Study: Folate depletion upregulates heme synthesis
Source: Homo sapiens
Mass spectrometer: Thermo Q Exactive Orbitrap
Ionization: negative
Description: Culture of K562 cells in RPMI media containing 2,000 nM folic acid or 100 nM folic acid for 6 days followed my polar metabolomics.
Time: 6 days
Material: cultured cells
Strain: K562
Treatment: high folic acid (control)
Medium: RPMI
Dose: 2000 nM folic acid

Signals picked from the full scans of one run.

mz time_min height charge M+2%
196.025 4.69 1.7e5 - -
604.101 4.69 1.6e5 - -
175.996 4.69 1.4e5 - -
183.030 4.69 1.4e5 - -
227.067 4.69 1.3e5 - -
339.082 4.69 9.8e4 - -
444.078 4.69 9.6e4 - -
218.030 4.73 7.8e5 - -
176.056 4.73 2.5e5 - -
113.024 4.73 2.4e5 - -
251.060 4.73 2.3e5 1 -
185.974 4.73 1.8e5 - -
121.041 4.73 1.8e5 - -
161.009 4.73 1.7e5 - -
459.087 4.73 1.6e5 1 28
401.084 4.73 1.6e5 - -
340.067 4.73 1.5e5 - -
178.012 4.73 1.5e5 - -
349.078 4.73 1.4e5 - -
362.073 4.73 1.4e5 - -
409.050 4.73 1.3e5 1 -
227.020 4.73 1.2e5 - -
358.078 4.73 1.1e5 - -
310.057 4.73 8.6e4 - -
423.066 4.75 1.7e5 1 -
119.035 4.76 2.7e5 - -
190.072 4.76 2.3e5 - -
297.073 4.76 2.0e5 - -
127.040 4.76 1.7e5 - -
337.041 4.76 1.7e5 - -
149.036 4.76 1.2e5 - -
215.033 4.76 1.1e5 - -
420.078 4.76 1.0e5 - -
458.122 4.76 1.0e5 1 -
323.134 4.76 9.3e4 - -
377.086 4.76 7.9e4 - -
419.131 4.76 7.8e4 - -
378.085 4.78 2.7e5 1 13
138.020 4.80 4.9e5 - -
110.025 4.80 3.4e5 - -
